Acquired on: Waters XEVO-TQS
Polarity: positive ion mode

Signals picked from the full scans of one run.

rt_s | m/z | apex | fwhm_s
751 | 190.939 | 4.8e5 | 19
754 | 422.126 | 1.7e6 | 16
754 | 421.614 | 1.5e6 | 25
754 | 421.870 | 1.3e6 | 28
754 | 429.550 | 7.6e5 | 19
754 | 268.641 | 6.6e5 | 22
754 | 358.761 | 6.2e5 | 16
754 | 432.495 | 4.5e5 | 38
754 | 318.693 | 3.8e5 | 16
757 | 190.747 | 8.2e5 | 16
757 | 514.805 | 7.8e5 | 38
757 | 421.486 | 6.7e5 | 22
757 | 120.022 | 5.3e5 | 28
757 | 394.476 | 5.2e5 | 51
757 | 422.574 | 5.0e5 | 25
757 | 261.153 | 4.2e5 | 22
757 | 278.562 | 3.8e5 | 16
757 | 490.931 | 3.5e5 | 28
757 | 514.357 | 2.9e5 | 22
761 | 230.814 | 1.1e6 | 57
761 | 492.787 | 8.3e5 | 28
761 | 395.372 | 7.7e5 | 35
761 | 477.042 | 3.1e5 | 22
764 | 514.613 | 1.0e6 | 13
764 | 190.811 | 7.8e5 | 25
764 | 493.940 | 5.1e5 | 35
764 | 358.825 | 4.4e5 | 16
764 | 515.189 | 4.3e5 | 16
764 | 139.607 | 3.4e5 | 44
764 | 436.655 | 3.3e5 | 22
767 | 394.988 | 2.1e6 | 16
767 | 230.750 | 1.0e6 | 16
767 | 268.833 | 7.3e5 | 16
767 | 514.549 | 6.0e5 | 76
767 | 139.543 | 5.4e5 | 32
767 | 95.956 | 2.9e5 | 19
770 | 268.898 | 4.1e5 | 22
773 | 395.180 | 1.4e6 | 19
773 | 421.742 | 1.2e6 | 22
773 | 167.001 | 9.5e5 | 44
773 | 408.109 | 7.6e5 | 13
773 | 423.022 | 6.4e5 | 51
773 | 515.125 | 5.5e5 | 35
773 | 395.564 | 4.0e5 | 38
776 | 493.171 | 1.2e6 | 28
776 | 478.834 | 5.5e5 | 28
776 | 118.998 | 4.9e5 | 38
776 | 437.231 | 4.8e5 | 25
776 | 506.229 | 4.3e5 | 38
780 | 149.848 | 1.2e6 | 13
780 | 231.007 | 1.0e6 | 22
780 | 231.199 | 9.0e5 | 57
780 | 279.138 | 8.9e5 | 54
780 | 432.815 | 7.5e5 | 35
780 | 191.067 | 5.2e5 | 19
780 | 396.204 | 5.1e5 | 32
780 | 530.870 | 4.1e5 | 28
783 | 394.860 | 1.5e6 | 28
783 | 358.697 | 1.1e6 | 16
783 | 119.894 | 7.8e5 | 16
783 | 119.830 | 7.7e5 | 57
783 | 167.065 | 7.1e5 | 28
783 | 429.678 | 5.8e5 | 25
783 | 432.559 | 4.9e5 | 51
786 | 422.254 | 1.8e6 | 19
786 | 394.796 | 1.2e6 | 47
786 | 465.777 | 9.1e5 | 22
786 | 230.558 | 7.8e5 | 47
786 | 432.367 | 6.8e5 | 35
786 | 370.026 | 2.7e5 | 38
786 | 396.012 | 2.7e5 | 19
786 | 336.807 | 2.6e5 | 32
789 | 279.074 | 6.9e5 | 32
789 | 190.939 | 6.7e5 | 22
789 | 422.702 | 5.3e5 | 38
789 | 493.235 | 4.0e5 | 35
789 | 190.555 | 3.3e5 | 25
792 | 421.806 | 1.5e6 | 28
792 | 166.745 | 1.3e6 | 19
792 | 493.299 | 5.2e5 | 13
792 | 527.542 | 4.5e5 | 35
795 | 149.016 | 1.2e6 | 28
795 | 120.086 | 7.9e5 | 47
795 | 514.293 | 6.3e5 | 22
795 | 139.799 | 5.9e5 | 19
795 | 429.742 | 4.3e5 | 47
795 | 465.521 | 3.4e5 | 25
795 | 180.954 | 2.7e5 | 51
799 | 421.870 | 1.3e6 | 63
799 | 514.869 | 8.2e5 | 57
799 | 395.948 | 2.5e5 | 32
802 | 421.934 | 9.9e5 | 95
802 | 149.208 | 9.5e5 | 73
802 | 190.811 | 6.1e5 | 9
802 | 395.820 | 4.6e5 | 28
802 | 490.611 | 3.9e5 | 32
802 | 395.628 | 3.9e5 | 32
802 | 268.449 | 3.8e5 | 22
802 | 514.357 | 3.1e5 | 25
802 | 506.805 | 2.6e5 | 35
805 | 167.129 | 9.0e5 | 28
805 | 149.144 | 7.5e5 | 19
805 | 190.875 | 6.3e5 | 22
805 | 433.007 | 3.7e5 | 70
805 | 231.327 | 3.5e5 | 25
808 | 148.632 | 2.0e6 | 13
808 | 492.851 | 1.1e6 | 70
808 | 514.997 | 8.7e5 | 22
808 | 432.943 | 8.0e5 | 54
808 | 491.123 | 4.6e5 | 41
808 | 500.788 | 3.4e5 | 35
808 | 395.692 | 3.3e5 | 22
811 | 148.888 | 1.5e6 | 19
811 | 501.172 | 7.7e5 | 32
811 | 191.259 | 5.4e5 | 47
811 | 149.848 | 3.1e5 | 25
814 | 394.540 | 9.7e5 | 38
814 | 395.372 | 9.1e5 | 63
814 | 515.061 | 8.9e5 | 32
814 | 167.257 | 7.7e5 | 51
814 | 492.659 | 7.2e5 | 35
814 | 465.777 | 7.1e5 | 16
814 | 191.195 | 6.4e5 | 32
814 | 431.086 | 5.6e5 | 25
814 | 519.926 | 5.5e5 | 19
814 | 407.725 | 3.2e5 | 22
814 | 59.857 | 3.0e5 | 25
814 | 530.678 | 2.9e5 | 32
817 | 230.750 | 1.2e6 | 35
817 | 166.937 | 8.3e5 | 44
817 | 167.001 | 6.4e5 | 22
817 | 138.839 | 6.0e5 | 16
817 | 422.446 | 4.6e5 | 44
821 | 394.604 | 1.4e6 | 38
821 | 167.193 | 7.5e5 | 63
821 | 139.863 | 5.7e5 | 63
821 | 252.768 | 5.5e5 | 32
821 | 422.382 | 5.3e5 | 60
824 | 230.686 | 1.0e6 | 47
824 | 466.097 | 9.1e5 | 13
824 | 514.549 | 7.0e5 | 19
824 | 278.690 | 6.0e5 | 44
824 | 268.770 | 5.7e5 | 41
824 | 422.830 | 5.6e5 | 32
824 | 466.289 | 4.8e5 | 98
827 | 492.979 | 9.6e5 | 35
827 | 432.879 | 7.4e5 | 32
830 | 230.878 | 1.4e6 | 13
830 | 359.081 | 6.9e5 | 25
830 | 165.081 | 5.5e5 | 28
830 | 396.012 | 5.0e5 | 25
830 | 157.913 | 4.9e5 | 28
830 | 432.623 | 4.7e5 | 35
830 | 179.034 | 4.6e5 | 22
833 | 421.998 | 1.6e6 | 13
833 | 231.134 | 1.0e6 | 35
833 | 166.681 | 4.6e5 | 13
836 | 231.199 | 1.3e6 | 19
836 | 268.706 | 1.0e6 | 25
836 | 192.091 | 8.1e5 | 25
836 | 465.777 | 7.5e5 | 19
836 | 422.766 | 3.9e5 | 82
836 | 596.348 | 3.1e5 | 22
840 | 231.070 | 1.0e6 | 35
840 | 494.132 | 5.0e5 | 22
840 | 150.104 | 4.3e5 | 32
840 | 190.683 | 4.3e5 | 28
843 | 167.129 | 1.1e6 | 41
843 | 492.787 | 7.8e5 | 38
843 | 421.550 | 7.4e5 | 51
843 | 199.964 | 6.3e5 | 32
843 | 514.677 | 6.2e5 | 66
843 | 421.486 | 5.1e5 | 28
843 | 422.894 | 3.9e5 | 63
843 | 119.062 | 3.7e5 | 32
843 | 193.115 | 2.7e5 | 35
843 | 139.799 | 2.5e5 | 25
846 | 230.942 | 1.0e6 | 108
846 | 180.698 | 5.9e5 | 28
846 | 119.510 | 3.9e5 | 41
846 | 395.692 | 3.2e5 | 28
849 | 466.225 | 1.0e6 | 28
849 | 493.043 | 8.6e5 | 16
849 | 279.202 | 7.5e5 | 38
849 | 190.939 | 5.8e5 | 32
849 | 191.131 | 4.5e5 | 35
849 | 506.164 | 3.5e5 | 16
852 | 166.617 | 8.0e5 | 44
852 | 465.713 | 7.6e5 | 85
852 | 157.849 | 4.9e5 | 35
852 | 432.815 | 3.6e5 | 41
855 | 191.003 | 1.3e6 | 35
855 | 148.504 | 6.4e5 | 25
855 | 493.299 | 6.3e5 | 44
855 | 359.145 | 5.6e5 | 19
855 | 191.067 | 4.7e5 | 32
855 | 165.145 | 3.5e5 | 28
859 | 422.382 | 8.8e5 | 22
859 | 279.138 | 7.9e5 | 22
859 | 138.839 | 5.9e5 | 28
859 | 432.687 | 5.3e5 | 22
862 | 394.732 | 1.4e6 | 13
862 | 514.741 | 8.0e5 | 44
865 | 466.161 | 8.8e5 | 16
865 | 465.969 | 7.6e5 | 22
865 | 230.494 | 7.1e5 | 22
865 | 465.777 | 6.8e5 | 16
865 | 536.823 | 5.1e5 | 22
865 | 200.028 | 3.5e5 | 16
868 | 149.080 | 1.3e6 | 19
868 | 394.604 | 1.2e6 | 35
868 | 166.489 | 1.2e6 | 13
868 | 230.622 | 8.2e5 | 32
868 | 190.811 | 8.1e5 | 32
868 | 269.090 | 5.2e5 | 66
868 | 190.619 | 4.5e5 | 13
871 | 199.836 | 6.1e5 | 22
871 | 432.495 | 4.8e5 | 13
871 | 466.801 | 3.1e5 | 25
874 | 120.022 | 8.3e5 | 28
874 | 230.814 | 8.3e5 | 44
874 | 408.685 | 4.1e5 | 22
878 | 493.235 | 6.5e5 | 19
878 | 278.562 | 4.9e5 | 28
881 | 492.659 | 9.2e5 | 28
881 | 140.055 | 6.5e5 | 25
887 | 421.678 | 1.2e6 | 22
890 | 421.998 | 2.0e6 | 58
890 | 421.806 | 1.7e6 | 44
890 | 394.860 | 1.6e6 | 19
890 | 395.308 | 1.1e6 | 35
893 | 268.770 | 3.3e6 | 16
893 | 269.026 | 2.2e6 | 19
893 | 422.126 | 2.0e6 | 61
893 | 422.318 | 1.5e6 | 28
893 | 394.796 | 1.4e6 | 25
893 | 268.706 | 1.4e6 | 19
897 | 359.081 | 4.2e6 | 13
897 | 358.697 | 4.1e6 | 19
897 | 358.761 | 3.7e6 | 22
897 | 359.145 | 3.2e6 | 19
897 | 250.528 | 1.7e6 | 80
897 | 268.962 | 1.7e6 | 38
897 | 269.282 | 1.6e6 | 28
897 | 279.074 | 1.5e6 | 13
897 | 362.857 | 1.3e6 | 22
897 | 366.953 | 1.3e6 | 16
897 | 268.641 | 1.2e6 | 22
897 | 492.915 | 1.1e6 | 22
897 | 445.232 | 1.1e6 | 28
897 | 493.107 | 9.1e5 | 22
900 | 358.441 | 3.8e6 | 13
900 | 358.633 | 3.4e6 | 13
900 | 269.794 | 2.3e6 | 90
900 | 269.986 | 2.2e6 | 64
900 | 421.934 | 2.0e6 | 93
900 | 421.486 | 1.7e6 | 16
900 | 250.912 | 1.3e6 | 45
903 | 421.870 | 1.7e6 | 52
903 | 252.704 | 1.7e6 | 49
903 | 253.152 | 9.0e5 | 25
903 | 395.244 | 8.4e5 | 41
906 | 278.818 | 1.8e6 | 19
906 | 269.410 | 1.6e6 | 77
906 | 390.891 | 1.2e6 | 20
909 | 373.994 | 2.7e6 | 26
909 | 347.240 | 2.6e6 | 16
909 | 373.802 | 2.5e6 | 16
909 | 373.866 | 2.3e6 | 30
909 | 250.848 | 2.2e6 | 39
909 | 181.275 | 2.1e6 | 33
909 | 163.737 | 1.9e6 | 33
909 | 374.250 | 1.8e6 | 23
909 | 250.784 | 1.7e6 | 45
909 | 373.930 | 1.7e6 | 28
909 | 374.058 | 1.5e6 | 19
909 | 313.829 | 1.5e6 | 61
909 | 375.914 | 1.5e6 | 30
909 | 421.614 | 1.4e6 | 42
909 | 166.681 | 1.0e6 | 32
912 | 361.705 | 4.3e6 | 20
912 | 362.025 | 4.2e6 | 26
912 | 240.159 | 4.0e6 | 9
912 | 161.945 | 3.9e6 | 36
912 | 181.018 | 3.5e6 | 36
912 | 362.281 | 3.5e6 | 17
912 | 362.345 | 3.4e6 | 26
912 | 361.769 | 3.4e6 | 17
912 | 180.826 | 3.2e6 | 33
912 | 361.961 | 3.2e6 | 23
912 | 268.129 | 3.2e6 | 45
912 | 180.698 | 3.1e6 | 33
912 | 240.031 | 3.0e6 | 14
912 | 267.873 | 3.0e6 | 55
912 | 267.809 | 2.9e6 | 42
912 | 181.146 | 2.8e6 | 23
912 | 239.903 | 2.8e6 | 14
912 | 179.290 | 2.7e6 | 30
912 | 239.967 | 2.6e6 | 14
912 | 269.666 | 2.6e6 | 71
912 | 161.497 | 2.5e6 | 26
912 | 267.681 | 2.4e6 | 96
912 | 374.122 | 2.2e6 | 22
912 | 347.048 | 2.2e6 | 23
912 | 117.525 | 2.2e6 | 42
912 | 362.473 | 2.1e6 | 14
912 | 178.458 | 2.1e6 | 30
912 | 162.201 | 2.0e6 | 58
912 | 270.114 | 1.8e6 | 55
912 | 251.104 | 1.5e6 | 68
912 | 394.924 | 1.4e6 | 87
912 | 252.448 | 1.4e6 | 33
912 | 253.088 | 1.1e6 | 52
912 | 422.190 | 1.1e6 | 90
912 | 166.873 | 1.0e6 | 42
912 | 252.512 | 9.7e5 | 33
916 | 362.217 | 4.1e6 | 17
916 | 181.082 | 4.0e6 | 23
916 | 361.833 | 3.9e6 | 20
916 | 161.689 | 3.5e6 | 36
916 | 161.881 | 3.4e6 | 39
916 | 362.409 | 3.3e6 | 23
916 | 180.762 | 3.2e6 | 26
916 | 162.009 | 2.9e6 | 39
916 | 161.817 | 2.9e6 | 33
916 | 180.634 | 2.8e6 | 23
916 | 269.922 | 2.7e6 | 61
916 | 268.065 | 2.7e6 | 36
916 | 267.745 | 2.5e6 | 71
916 | 180.570 | 2.4e6 | 39
916 | 250.720 | 2.3e6 | 33
916 | 270.050 | 2.2e6 | 93
916 | 267.489 | 2.1e6 | 71
916 | 163.865 | 1.7e6 | 39
916 | 144.664 | 1.6e6 | 42
916 | 252.640 | 1.5e6 | 39
916 | 326.054 | 1.5e6 | 19
916 | 252.576 | 1.3e6 | 68
916 | 326.182 | 1.2e6 | 20
916 | 162.265 | 1.1e6 | 49
919 | 178.650 | 4.1e6 | 33
919 | 267.937 | 3.4e6 | 49
919 | 162.073 | 3.2e6 | 30
919 | 162.137 | 2.5e6 | 36
919 | 267.617 | 2.3e6 | 93
919 | 161.753 | 2.3e6 | 52
919 | 145.048 | 2.1e6 | 30
919 | 269.602 | 2.1e6 | 58
919 | 395.052 | 1.8e6 | 64
919 | 163.993 | 1.8e6 | 30
919 | 163.801 | 1.6e6 | 30
919 | 144.856 | 1.5e6 | 77
919 | 252.896 | 1.4e6 | 52
919 | 164.057 | 1.4e6 | 26
919 | 179.354 | 1.3e6 | 36
919 | 326.118 | 1.3e6 | 23
919 | 421.742 | 1.3e6 | 74
923 | 118.357 | 4.1e6 | 36
923 | 721.990 | 3.8e6 | 14
923 | 721.670 | 3.8e6 | 14
923 | 663.233 | 3.8e6 | 14
923 | 182.043 | 3.4e6 | 14
923 | 178.522 | 3.3e6 | 33
923 | 180.890 | 2.9e6 | 58
923 | 181.979 | 2.5e6 | 14
923 | 722.502 | 2.2e6 | 14
923 | 163.673 | 2.0e6 | 23
923 | 163.929 | 1.9e6 | 33
923 | 267.425 | 1.7e6 | 77
923 | 311.845 | 1.7e6 | 45
923 | 366.889 | 1.6e6 | 77
923 | 191.963 | 1.6e6 | 17
923 | 180.506 | 1.6e6 | 36
923 | 368.169 | 1.6e6 | 58
923 | 252.768 | 1.5e6 | 80
923 | 270.242 | 1.5e6 | 55
923 | 144.728 | 1.4e6 | 71
923 | 251.040 | 1.3e6 | 30
923 | 145.176 | 1.2e6 | 23
923 | 313.637 | 9.9e5 | 52
926 | 161.561 | 1.9e6 | 55
926 | 368.105 | 1.5e6 | 45
926 | 366.825 | 1.5e6 | 58
926 | 486.003 | 1.0e6 | 22
929 | 161.625 | 4.2e6 | 30
929 | 268.193 | 2.0e6 | 33
929 | 270.178 | 1.6e6 | 93
929 | 367.977 | 1.5e6 | 20
929 | 358.313 | 1.2e6 | 51
933 | 269.538 | 2.1e6 | 80
933 | 514.165 | 2.0e6 | 13
933 | 164.121 | 1.8e6 | 42
933 | 145.112 | 1.7e6 | 45
933 | 514.549 | 1.5e6 | 19
933 | 514.421 | 1.4e6 | 19
933 | 313.957 | 1.3e6 | 35
933 | 763.337 | 1.2e6 | 16
936 | 514.357 | 1.7e6 | 16
936 | 764.297 | 1.5e6 | 19
936 | 514.037 | 1.5e6 | 13
